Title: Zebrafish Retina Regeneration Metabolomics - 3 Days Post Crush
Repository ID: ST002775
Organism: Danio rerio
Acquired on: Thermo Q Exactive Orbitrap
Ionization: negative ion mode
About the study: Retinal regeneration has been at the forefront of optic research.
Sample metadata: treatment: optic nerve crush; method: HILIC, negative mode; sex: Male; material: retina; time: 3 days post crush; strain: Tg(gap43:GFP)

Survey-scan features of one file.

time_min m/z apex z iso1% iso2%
7.65 292.924 2.1e6 - - -
7.65 387.011 1.3e6 1 10 3
7.65 519.053 1.1e6 1 12 -
7.65 288.997 9.7e5 - - -
7.65 334.880 7.3e5 - - -
7.65 416.967 5.0e5 - - -
7.65 101.023 4.6e5 - - -
7.65 549.064 3.2e5 1 19 -
7.65 121.040 2.0e5 - - -
7.65 78.957 1.4e5 - - -
7.65 420.022 1.3e5 - - -
7.65 496.934 1.3e5 - - -
7.65 229.083 1.1e5 - - -
7.67 304.068 5.4e5 - - -
7.67 268.984 2.4e5 - - -
7.67 286.058 2.1e5 - - -
7.67 574.936 1.4e5 - - -
7.67 402.045 1.0e5 - - -
7.69 322.045 5.5e5 1 12 -
7.69 236.024 3.9e5 - - -
7.69 476.959 2.8e5 - - -
7.69 451.051 2.3e5 - - -
7.69 116.982 1.7e5 - - -
7.71 236.903 4.8e5 - - -
7.71 275.873 4.4e5 1 12 -
7.71 307.008 3.9e5 - - -
7.71 352.850 3.8e5 1 21 -
7.71 341.026 2.6e5 - - -
7.71 352.891 1.6e5 - - -
7.71 272.879 1.5e5 - - -
7.71 255.913 1.5e5 - - -
7.71 330.954 1.4e5 - - -
7.71 394.847 1.4e5 - - -
7.72 314.881 5.8e5 - - -
7.72 245.007 2.8e5 - - -
7.72 336.017 2.6e5 - - -
7.72 336.888 2.4e5 - - -
7.72 198.918 2.0e5 - - -
7.72 274.105 1.7e5 - - -
7.72 272.925 1.6e5 - - -
7.72 233.007 1.6e5 - - -
7.72 436.926 1.0e5 - - -
7.74 154.974 7.1e5 - - -
7.74 230.007 5.7e5 - - -
7.74 176.943 2.6e5 - - -
7.74 301.034 1.9e5 - - -
7.74 268.930 1.0e5 - - -
7.76 101.060 1.3e6 - - -
7.76 101.023 4.5e5 - - -
7.76 378.982 3.9e5 - - -
7.76 175.946 3.5e5 - - -
7.77 136.107 1.3e6 - - -
7.77 203.067 6.7e5 - - -
7.77 233.078 4.7e5 - - -
7.77 260.089 2.6e5 - - -
7.77 208.962 2.5e5 - - -
7.79 406.077 6.8e5 - - -
7.79 337.001 3.9e5 - - -
7.79 568.130 3.0e5 - - -
7.79 300.050 2.4e5 - - -
7.79 398.027 1.1e5 - - -
7.81 665.217 8.3e5 1 26 7
7.81 319.044 3.3e5 - - -
7.81 265.043 1.9e5 - - -
7.81 392.061 1.5e5 - - -
7.81 383.048 1.3e5 - - -
7.81 232.943 1.3e5 - - -
7.83 149.033 1.6e5 - - -
7.84 209.030 1.5e6 - - -
7.84 189.051 9.6e5 1 5 -
7.84 219.062 8.5e5 1 8 -
7.84 763.194 6.4e5 1 29 -
7.84 105.018 3.5e5 - - -
7.84 925.247 1.6e5 - - -
7.84 208.018 1.1e5 - - -
7.84 861.171 1.0e5 - - -
7.86 725.238 5.7e5 1 37 -
7.86 199.001 1.4e5 - - -
7.86 408.025 1.0e5 - - -
7.88 308.099 1.7e6 1 12 -
7.88 354.062 1.3e5 - - -
7.90 207.015 1.6e6 - - -
7.90 148.033 7.1e5 - - -
7.90 294.832 5.4e5 1 27 -
7.90 174.040 3.8e5 - - -
7.90 228.945 2.8e5 - - -
7.90 290.946 2.5e5 - - -
7.90 136.032 2.3e5 - - -
7.90 130.022 1.9e5 - - -
7.90 306.941 1.5e5 - - -
7.90 183.934 1.4e5 - - -
7.90 196.904 1.4e5 - - -
7.90 196.910 1.3e5 - - -
7.90 302.982 1.3e5 - - -
7.90 580.094 1.3e5 - - -
7.90 210.034 1.2e5 - - -
7.91 217.854 1.1e6 1 7 -
7.91 214.859 4.9e5 - - -
7.91 418.040 4.9e5 1 14 -
7.91 134.894 3.4e5 - - -
7.91 246.956 3.0e5 - - -
7.91 218.852 2.5e5 - - -
7.91 115.920 2.1e5 - - -
7.91 246.074 1.8e5 - - -
7.91 156.998 1.7e5 - - -
7.91 330.902 1.4e5 - - -
7.93 234.914 4.4e5 - - -
7.93 188.962 2.1e5 - - -
7.93 198.983 1.3e5 - - -
7.93 247.971 1.2e5 - - -
7.95 252.925 8.5e5 - - -
7.95 312.892 1.3e5 - - -
7.95 298.932 1.3e5 - - -
7.97 275.089 1.8e6 1 11 -
7.97 133.033 5.5e5 - - -
7.97 171.029 1.2e5 - - -
8.00 115.039 7.8e5 1 8 -
8.02 261.073 1.4e6 1 9 -
8.02 604.072 4.2e5 - - -
8.04 494.129 2.7e5 - - -
8.05 419.989 9.1e5 1 11 -
8.05 230.530 8.6e5 2 16 -
8.05 249.026 2.8e5 - - -
8.05 91.029 2.5e5 - - -
8.05 462.068 2.1e5 - - -
8.05 103.003 1.8e5 - - -
8.05 217.119 1.4e5 - - -
8.05 144.030 1.2e5 - - -
8.05 274.178 1.0e5 - - -
8.07 133.033 5.7e5 - - -
8.07 192.911 4.5e5 - - -
8.07 495.102 4.1e5 2 30 -
8.07 99.925 1.5e5 - - -
8.09 136.107 1.3e6 - - -
8.09 325.021 1.4e5 - - -
8.11 275.126 6.0e5 1 13 -
8.11 101.023 5.0e5 - - -
8.11 161.009 1.5e5 - - -
8.11 134.034 1.5e5 - - -
8.12 547.122 1.4e6 1 17 4
8.12 111.008 5.3e5 - - -
8.12 487.101 4.3e5 - - -
8.12 585.078 1.9e5 - - -
8.12 338.067 1.8e5 - - -
8.12 569.104 1.4e5 - - -
8.12 171.029 1.3e5 - - -
8.12 231.956 1.3e5 - - -
8.14 240.052 7.5e5 1 12 -
8.14 163.024 6.7e5 - - -
8.14 273.002 2.1e5 - - -
8.14 607.060 1.5e5 - - -
8.14 252.040 1.2e5 - - -
8.16 110.024 2.7e5 - - -
8.16 88.039 1.9e5 - - -
8.16 261.110 1.2e5 - - -
8.16 216.051 1.1e5 - - -
8.18 101.023 5.0e5 - - -
8.18 196.902 2.1e5 - - -
8.18 320.053 1.6e5 1 27 -
8.19 136.107 1.2e6 - - -
8.19 247.058 2.6e5 - - -
8.21 353.005 2.6e5 - - -
8.21 263.042 2.4e5 - - -
8.23 129.055 4.1e5 - - -
8.25 101.023 4.6e5 - - -
8.25 422.089 3.7e5 - - -
8.25 404.132 1.5e5 - - -
8.25 339.037 1.0e5 - - -
8.26 579.029 2.1e6 1 16 -
8.26 140.011 8.3e5 - - -
8.26 289.011 8.1e5 - - -
8.26 402.996 5.7e5 - - -
8.26 300.002 3.9e5 - - -
8.26 113.023 3.3e5 - - -
8.26 175.024 2.8e5 - - -
8.28 136.107 1.1e6 - - -
8.30 171.029 1.7e5 - - -
8.32 136.099 6.3e5 - - -
8.32 178.121 5.1e5 - - -
8.32 277.102 3.5e5 - - -
8.32 299.084 2.7e5 - - -
8.32 305.996 1.2e5 - - -
8.32 283.105 1.2e5 - - -
8.33 173.104 2.2e6 1 7 -
8.33 180.121 1.5e5 - - -
8.33 211.084 1.5e5 - - -
8.33 359.257 1.3e5 - - -
8.33 226.997 1.1e5 - - -
8.35 261.128 4.2e5 - - -
8.37 136.107 1.1e6 - - -
8.39 91.029 2.5e5 - - -
8.40 337.001 2.1e5 - - -
8.42 342.045 3.6e5 1 15 -
8.42 827.270 2.9e5 1 42 -
8.44 341.026 1.4e5 - - -
8.44 381.092 1.3e5 - - -
8.46 101.023 4.6e5 - - -
8.46 91.029 2.5e5 - - -
8.46 243.042 2.1e5 - - -
8.46 246.146 1.9e5 - - -
